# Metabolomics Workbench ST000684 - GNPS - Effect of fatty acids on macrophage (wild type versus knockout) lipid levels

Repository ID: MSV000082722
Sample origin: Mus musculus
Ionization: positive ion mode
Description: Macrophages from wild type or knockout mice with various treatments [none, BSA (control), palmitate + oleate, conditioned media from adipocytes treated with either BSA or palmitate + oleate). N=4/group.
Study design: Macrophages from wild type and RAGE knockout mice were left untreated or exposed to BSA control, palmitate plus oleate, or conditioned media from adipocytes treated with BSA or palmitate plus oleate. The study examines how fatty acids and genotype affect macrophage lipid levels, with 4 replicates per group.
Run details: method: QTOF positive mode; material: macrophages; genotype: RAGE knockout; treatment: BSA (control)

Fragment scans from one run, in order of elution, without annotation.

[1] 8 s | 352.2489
+++ >50%: 74.0977,352.2525
+ <15%: 59.0618,127.0849,128.9491,139.0168,149.0250,223.1363,310.1289,335.2997

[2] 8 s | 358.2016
+++ >50%: 341.0960
++ 15-50%: 256.9637
+ <15%: 88.1107,137.1253,149.0273,152.0617,229.0430,323.1670,341.2180,358.2001

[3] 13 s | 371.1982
+++ >50%: 59.0620
+ <15%: 111.0436,129.0534,147.0623,166.9505,241.1771,259.1831,268.9748,310.9437,354.3474

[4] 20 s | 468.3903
+++ >50%: 283.1717,468.3842
++ 15-50%: 451.3583
+ <15%: 89.0588,133.0832,177.1091,195.1191,239.1496,415.3175,433.3183

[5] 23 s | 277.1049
+++ >50%: 112.8957,277.1042
+ <15%: 96.9208,136.9389,142.1590,185.2079,194.9880,217.0838

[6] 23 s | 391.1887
+++ >50%: 391.1882
++ 15-50%: 112.8950,292.8760
+ <15%: 136.9399,149.0230,210.8732,218.9430,293.0651,308.8485,331.0262

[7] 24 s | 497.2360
+++ >50%: 497.2356
++ 15-50%: 136.9396,218.9424,316.9207
+ <15%: 234.9156,300.9459,317.1142,332.8947,398.9238,414.9012

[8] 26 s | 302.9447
+++ >50%: 136.9402,138.9387,302.9427
++ 15-50%: 94.9304,218.9451,220.9426,258.9371
+ <15%: 122.9278,234.9210,268.2021

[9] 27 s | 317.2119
+++ >50%: 136.9402,218.9436
++ 15-50%: 234.9171
+ <15%: 196.9547,257.0022,264.2089,281.1937,282.2166,299.2047,317.2104

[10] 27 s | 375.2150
+++ >50%: 375.2105
+ <15%: 136.9406,188.9327,235.1083,277.0820,293.0730,315.0734,315.1431,357.2089,358.2155

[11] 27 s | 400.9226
+++ >50%: 319.1175
++ 15-50%: 138.9378,176.8730,300.9364,302.9444,303.1375,317.1089
+ <15%: 136.9370,160.8965,271.0936

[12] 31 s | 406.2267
+++ >50%: 389.1855
++ 15-50%: 105.0702
+ <15%: 106.0742,121.0640,122.0682,123.0710,268.1254,269.1325,371.1832,388.1856

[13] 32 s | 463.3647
+++ >50%: 88.1133,463.3636
+ <15%: 376.2606

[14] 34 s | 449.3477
+++ >50%: 449.3477
+ <15%: 74.0976,376.2567,432.2168

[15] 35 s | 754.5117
+++ >50%: 377.2635,378.2661,754.5214
++ 15-50%: 376.2559,379.2657
+ <15%: 398.2326,437.1830,438.1938,439.2033,440.1974

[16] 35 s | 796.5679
+++ >50%: 421.3154
++ 15-50%: 376.2602,409.1636,410.1651,796.5664
+ <15%: 382.2652,398.2428,399.2555,414.2204

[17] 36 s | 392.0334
+++ >50%: 149.0228,375.2447,376.2593
++ 15-50%: 150.0274,311.2252
+ <15%: 169.1164,271.9358,279.1617,307.2154,343.2491

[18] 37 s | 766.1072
+++ >50%: 376.2564,391.2702,453.1584
++ 15-50%: 390.2686,393.2693,393.2988,398.2433,437.2030,454.1605,625.4944

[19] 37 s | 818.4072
+++ >50%: 415.2100,432.2391
++ 15-50%: 387.1795,404.2065,818.4131
+ <15%: 105.0689,119.0852,135.0790,267.1216,281.1367

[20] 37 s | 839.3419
+++ >50%: 453.1677,463.3644,464.3683
++ 15-50%: 425.1362
+ <15%: 88.1132,839.3411

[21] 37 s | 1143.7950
+++ >50%: 376.2587,393.2861,768.5375
++ 15-50%: 751.5102,1143.7891
+ <15%: 394.2875,769.5442

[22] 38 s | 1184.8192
+++ >50%: 434.3129
++ 15-50%: 809.5646,1184.8085

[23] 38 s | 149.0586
+++ >50%: 77.0402,105.0342,149.0587
+ <15%: 50.0194,51.0271,65.0406,93.0348,121.0280

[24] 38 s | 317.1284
+++ >50%: 149.0593,150.0620,151.0650
++ 15-50%: 106.0361
+ <15%: 105.0336,215.1448,256.9648,268.1997,281.1815,299.2227

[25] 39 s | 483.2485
+++ >50%: 483.2494
++ 15-50%: 69.0469,415.2125
+ <15%: 119.0866,129.0545,135.0797,357.2001,371.0776,398.2492,415.2473

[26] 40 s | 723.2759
+++ >50%: 409.1639
++ 15-50%: 337.1054,723.2789
+ <15%: 348.2704,348.3264,392.2709,393.2835,398.2365,437.1958,453.1692

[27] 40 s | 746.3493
+++ >50%: 415.2125,432.2390
+ <15%: 119.0856,135.0810,281.1377,295.1168,397.1995,746.3536

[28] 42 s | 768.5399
+++ >50%: 376.2585,393.2858
++ 15-50%: 751.5128,768.5382
+ <15%: 453.1685,454.1692

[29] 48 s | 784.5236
+++ >50%: 376.2592,393.2867
++ 15-50%: 392.2551,767.5040,784.5280
+ <15%: 398.2475,409.2836,437.1927,438.1968,599.5025

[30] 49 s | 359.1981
+++ >50%: 359.1994
++ 15-50%: 163.0757,341.1729,342.0987
+ <15%: 59.0638,105.0343,298.9493,324.2482,342.2283,342.2462

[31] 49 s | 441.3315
+++ >50%: 180.9813,198.9911,381.1751,424.2443
++ 15-50%: 181.9823,199.9947,423.1860
+ <15%: 57.0735,59.0631,99.0057

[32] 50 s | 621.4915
+++ >50%: 230.2467,621.4973
+ <15%: 231.2496,301.1432,308.1945,325.2148,327.0754,343.2262,365.1281,392.2548

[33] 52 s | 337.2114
+++ >50%: 59.0623,337.2159
+ <15%: 119.0866,175.1443,216.9512,254.1923,279.0877,305.2144,319.2310,319.2578

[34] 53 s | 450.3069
+++ >50%: 119.0847,433.1760
++ 15-50%: 59.0628,432.3109
+ <15%: 88.1145,344.3036,367.2133,369.2492,392.2470,415.3145

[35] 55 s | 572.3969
+++ >50%: 230.2482
++ 15-50%: 572.3901
+ <15%: 212.2419,274.2715,279.1523,294.2059,294.2176,537.3285,555.1675,555.4303

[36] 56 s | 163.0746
+++ >50%: 77.0398,105.0339,163.0746
+ <15%: 50.0199,51.0264,91.0542

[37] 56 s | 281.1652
+++ >50%: 149.0229,150.0261,151.0284
++ 15-50%: 207.0928,281.1669
+ <15%: 123.0338,205.0820,206.0878,249.1841,263.2341

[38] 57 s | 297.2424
+++ >50%: 149.0224,150.0260
++ 15-50%: 206.0888,279.2323,280.1636
+ <15%: 109.0983,122.0310,205.0815,261.2248,279.1601

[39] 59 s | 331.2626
+++ >50%: 91.0546,149.0232,150.0260,314.1467,331.2643
++ 15-50%: 92.0578,205.0865,206.0888
+ <15%: 240.0760,313.2544

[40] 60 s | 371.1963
+++ >50%: 59.0631,371.1995
++ 15-50%: 268.2658,275.2780
+ <15%: 129.0541,242.2505,259.1816,274.2727,353.2803,354.3767

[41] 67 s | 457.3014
+++ >50%: 457.3048
++ 15-50%: 440.2660
+ <15%: 59.0624,113.1341,180.9801,198.9893,311.1119,337.2047,399.2505,423.2383

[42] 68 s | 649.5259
+++ >50%: 274.2738
++ 15-50%: 649.5208
+ <15%: 337.1046,337.2257,371.2409,371.2597,529.2322,551.5140,562.4010,589.3214

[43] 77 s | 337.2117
+++ >50%: 59.0627,337.2112
+ <15%: 84.0824,216.9501,236.1374,254.1469,277.2120,279.0906,319.2249,320.2881

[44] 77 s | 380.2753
+++ >50%: 102.1275
++ 15-50%: 251.0457
+ <15%: 60.0828,149.0239,195.1233,338.9700,345.1915,363.2047,363.2868,363.3197

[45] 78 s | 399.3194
+++ >50%: 299.1631,399.3191
++ 15-50%: 199.0723,338.9677,381.3218
+ <15%: 59.0619,101.0955,256.9678,317.1160,363.3026

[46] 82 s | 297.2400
+++ >50%: 149.0226,150.0250
++ 15-50%: 206.0873,280.1595
+ <15%: 121.0257,205.0871,256.9630,279.2299,279.2614,297.2396

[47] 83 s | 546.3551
+++ >50%: 529.3752
++ 15-50%: 184.0725,291.2305,403.2348,529.1938
+ <15%: 133.0838,165.0887,247.2044,407.1896,529.2680

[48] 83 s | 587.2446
+++ >50%: 587.2450
+ <15%: 59.0627,184.0726,185.0786,309.2419,390.2303,391.2503,527.2565,570.4076,570.4391

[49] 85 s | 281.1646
+++ >50%: 149.0228,150.0265,151.0278
++ 15-50%: 207.0914,281.1637
+ <15%: 121.0262,122.0292,123.0346,205.0816,206.0886

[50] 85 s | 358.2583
+++ >50%: 309.2068,341.0939
++ 15-50%: 193.1211,221.1176,253.1414,256.9635,281.2127
+ <15%: 115.0395,165.0576,291.2300

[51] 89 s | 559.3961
+++ >50%: 559.3968
+ <15%: 59.0628,281.2994,291.1624,301.1516,412.3252,418.3163,499.3076,542.1583,542.3883

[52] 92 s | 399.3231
+++ >50%: 296.2972,399.3177
++ 15-50%: 59.0614,299.1620,338.9687
+ <15%: 199.0731,317.1146,363.2989,381.3068,381.3268

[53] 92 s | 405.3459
+++ >50%: 405.3467
++ 15-50%: 332.2620
+ <15%: 59.0641,123.1172,178.0918,256.9713,266.2114,314.2536,388.2654,388.3211

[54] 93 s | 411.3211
+++ >50%: 59.0623,375.2762
++ 15-50%: 299.1581,351.2220,369.1772,393.2762,393.2956,393.3408,394.3170,394.3485

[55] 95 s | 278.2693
+++ >50%: 149.0226
++ 15-50%: 205.0836,261.2398
+ <15%: 57.0712,89.0616,98.9756,107.0698,121.0275,158.0118

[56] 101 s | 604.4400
+++ >50%: 604.4370
+ <15%: 133.0842,263.1696,305.2476,349.2687,441.3373,507.2278,544.3356,586.3148,587.4224

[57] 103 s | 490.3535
+++ >50%: 301.2153,490.3521
+ <15%: 149.1334,205.1880,245.1521,273.2337,319.2275,346.2716,455.3306,473.3089

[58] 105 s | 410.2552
+++ >50%: 393.2322,410.2594
++ 15-50%: 135.0100,207.0320
+ <15%: 102.9837,120.9963,193.0175,225.0438,361.2084,393.3323

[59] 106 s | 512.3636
+++ >50%: 495.3861,512.3636
++ 15-50%: 184.0730,327.2007
+ <15%: 89.0608,133.0847,177.1134,185.0761,186.0764,301.2738

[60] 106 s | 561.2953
+++ >50%: 501.1812
+ <15%: 59.0640,184.0749,283.2248,467.2745,501.0891,502.2533,502.2791,543.3557,544.4017
